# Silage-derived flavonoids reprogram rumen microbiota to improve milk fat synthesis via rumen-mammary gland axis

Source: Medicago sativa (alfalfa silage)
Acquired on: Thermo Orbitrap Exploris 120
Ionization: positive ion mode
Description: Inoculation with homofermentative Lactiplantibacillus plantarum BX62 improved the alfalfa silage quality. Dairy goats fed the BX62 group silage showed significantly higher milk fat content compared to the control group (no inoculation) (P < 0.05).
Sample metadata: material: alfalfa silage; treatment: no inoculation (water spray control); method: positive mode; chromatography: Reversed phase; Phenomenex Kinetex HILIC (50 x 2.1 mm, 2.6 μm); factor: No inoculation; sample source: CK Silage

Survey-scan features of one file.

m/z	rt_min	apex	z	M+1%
369.262	4.21	2.0e6	-	-
341.268	4.22	1.0e7	1	16
344.243	4.22	3.9e6	-	-
370.258	4.22	2.5e6	-	-
407.240	4.22	2.1e6	-	-
253.162	4.22	1.8e6	-	-
199.133	4.22	1.7e6	-	-
239.164	4.22	1.5e6	-	-
659.414	4.22	1.4e6	-	-
155.106	4.22	1.3e6	-	-
393.204	4.22	1.3e6	-	-
474.307	4.22	1.2e6	-	-
472.292	4.22	2.0e6	1	38
347.255	4.23	3.9e6	1	22
421.346	4.23	2.9e6	1	32
257.175	4.23	2.4e6	-	-
365.172	4.23	2.1e6	-	-
1029.526	4.23	1.4e6	1	62
444.405	4.23	5.8e6	1	30
279.157	4.23	5.7e6	1	16
277.180	4.23	5.7e6	-	-
327.217	4.23	2.2e6	-	-
444.296	4.23	1.4e6	1	31
286.310	4.24	5.2e6	1	20
675.408	4.24	5.0e6	1	41
372.274	4.24	4.9e6	1	23
670.453	4.24	3.7e6	1	37
627.281	4.24	2.6e6	1	41
284.331	4.24	2.2e6	1	21
515.371	4.24	2.1e6	1	35
223.133	4.24	1.5e6	-	-
955.489	4.24	1.3e6	1	62
376.306	4.25	9.3e6	1	22
441.373	4.25	8.4e6	-	-
241.180	4.25	8.3e6	1	15
397.235	4.25	3.2e6	1	27
347.162	4.25	2.8e6	1	15
201.148	4.25	2.2e6	-	-
412.305	4.25	1.4e6	-	-
323.221	4.25	6.4e6	1	22
402.321	4.25	3.5e6	1	26
935.497	4.25	3.4e6	1	51
389.230	4.25	2.6e6	1	25
99.055	4.25	2.5e6	-	-
394.258	4.25	1.3e6	-	-
930.546	4.25	1.2e6	1	54
351.253	4.26	7.6e6	1	18
391.245	4.26	3.8e6	1	23
103.086	4.26	3.5e6	-	-
76.039	4.26	3.5e6	-	-
289.252	4.26	2.6e6	1	24
342.262	4.26	2.5e6	1	21
605.441	4.26	1.9e6	1	46
941.511	4.26	1.8e6	1	47
525.357	4.26	1.4e6	-	-
635.415	4.27	4.7e6	1	41
273.185	4.27	4.7e6	1	18
251.200	4.27	4.4e6	1	16
327.253	4.27	2.9e6	-	-
269.211	4.27	2.8e6	-	-
442.375	4.27	2.7e6	-	-
225.185	4.27	2.4e6	-	-
373.199	4.27	1.8e6	-	-
244.227	4.27	1.5e6	-	-
332.221	4.27	1.4e6	-	-
617.404	4.27	4.7e6	1	38
781.473	4.27	3.5e6	1	44
243.195	4.27	2.5e6	-	-
179.143	4.27	2.3e6	-	-
469.331	4.27	2.1e6	-	-
353.209	4.27	1.7e6	-	-
265.178	4.27	1.5e6	-	-
913.515	4.27	1.5e6	1	57
645.363	4.27	1.3e6	1	44
416.301	4.28	2.5e6	-	-
253.216	4.28	2.2e6	-	-
235.205	4.28	1.8e6	-	-
424.365	4.28	1.7e6	-	-
360.311	4.28	1.7e6	-	-
685.356	4.28	1.6e6	1	52
217.195	4.28	1.3e6	-	-
663.373	4.28	1.3e6	1	44
457.332	4.28	1.2e6	-	-
404.264	4.28	1.2e6	-	-
599.393	4.29	3.9e6	1	38
267.156	4.29	3.4e6	-	-
301.216	4.29	2.6e6	-	-
357.263	4.29	2.5e6	-	-
355.225	4.29	1.3e6	-	-
263.237	4.30	9.6e6	1	18
281.247	4.30	8.9e6	1	18
245.174	4.30	2.5e6	-	-
407.327	4.30	2.5e6	1	26
344.316	4.30	2.5e6	1	24
245.226	4.30	2.3e6	-	-
293.284	4.30	1.9e6	-	-
277.180	4.30	8.6e6	1	19
360.251	4.30	6.0e6	1	25
295.190	4.30	6.0e6	1	22
351.193	4.30	5.9e6	-	-
797.468	4.30	5.0e6	1	45
423.362	4.30	5.0e6	-	-
287.237	4.30	2.1e6	-	-
312.326	4.30	1.9e6	1	24
410.290	4.30	1.8e6	1	34
333.146	4.30	1.5e6	-	-
647.452	4.30	1.2e6	1	40
263.200	4.31	9.6e6	1	20
357.203	4.31	7.8e6	1	21
345.240	4.31	5.1e6	1	20
289.180	4.31	3.7e6	1	19
326.232	4.31	3.5e6	1	21
311.258	4.31	3.1e6	-	-
352.247	4.31	3.0e6	1	24
375.193	4.31	2.1e6	1	26
104.837	4.31	2.0e6	-	-
293.247	4.31	1.5e6	-	-
261.184	4.31	1.2e6	-	-
85.076	4.31	5.7e6	-	-
422.289	4.31	1.9e6	-	-
377.266	4.31	1.2e6	-	-
493.280	4.32	2.9e6	1	36
450.285	4.32	1.9e6	1	41
455.240	4.32	1.7e6	-	-
515.263	4.32	1.5e6	-	-
291.157	4.32	1.4e6	-	-
359.279	4.33	2.9e6	1	16
445.313	4.33	1.5e6	-	-
404.279	4.33	1.2e6	-	-
342.373	4.33	8.8e6	1	24
393.261	4.33	3.7e6	-	-
435.273	4.33	2.4e6	1	27
388.305	4.33	2.2e6	1	24
440.358	4.33	1.7e6	-	-
597.271	4.33	1.3e6	1	39
275.162	4.33	1.3e6	-	-
452.301	4.34	2.2e6	1	33
253.180	4.34	2.2e6	-	-
207.138	4.34	1.7e6	-	-
457.256	4.34	1.7e6	1	34
255.195	4.34	1.7e6	-	-
383.277	4.35	6.6e6	1	26
370.331	4.35	3.6e6	1	23
346.258	4.35	2.3e6	-	-
213.148	4.35	2.2e6	-	-
259.190	4.35	2.0e6	-	-
641.297	4.35	1.8e6	1	35
1045.560	4.35	1.7e6	1	52
281.172	4.35	1.6e6	-	-
316.225	4.35	1.5e6	-	-
361.295	4.35	5.0e6	1	22
294.242	4.35	3.3e6	1	21
362.267	4.35	2.8e6	1	20
501.391	4.36	5.4e6	1	32
448.304	4.36	4.6e6	1	26
265.216	4.36	3.6e6	1	16
215.164	4.36	2.8e6	-	-
318.240	4.36	2.7e6	-	-
393.311	4.36	2.4e6	1	28
446.288	4.36	2.2e6	1	24
394.259	4.36	2.1e6	-	-
424.252	4.36	1.3e6	-	-
425.378	4.37	3.3e6	1	35
423.272	4.37	2.3e6	-	-
967.514	4.37	2.1e6	-	-
261.221	4.37	2.0e6	-	-
249.221	4.37	2.3e6	-	-
329.268	4.37	1.6e6	-	-
211.133	4.37	1.3e6	-	-
458.312	4.38	3.4e6	1	29
313.177	4.38	2.1e6	-	-
332.279	4.38	1.2e6	-	-
356.279	4.38	9.3e6	1	23
363.214	4.38	9.2e6	1	19
305.247	4.38	6.4e6	1	20
455.352	4.38	1.8e6	1	32
391.263	4.38	1.5e6	-	-
373.253	4.38	1.5e6	-	-
85.076	4.39	5.3e6	-	-
341.232	4.39	2.8e6	1	21
358.258	4.39	2.3e6	-	-
386.290	4.39	1.7e6	-	-
437.342	4.39	1.4e6	-	-
655.312	4.39	1.2e6	1	50
341.269	4.40	8.3e6	-	-
421.256	4.40	5.5e6	1	24
334.236	4.40	1.7e6	-	-
327.232	4.40	5.6e6	1	24
408.274	4.40	3.8e6	-	-
326.232	4.40	2.4e6	-	-
314.269	4.40	1.7e6	-	-
609.271	4.42	8.8e6	1	38
416.290	4.42	7.0e6	1	25
249.185	4.42	4.8e6	1	16
267.195	4.42	4.6e6	1	18
363.193	4.42	3.9e6	1	23
235.169	4.43	7.8e6	1	15
551.265	4.43	5.5e6	1	34
446.420	4.43	4.5e6	-	-
370.295	4.43	4.1e6	1	22
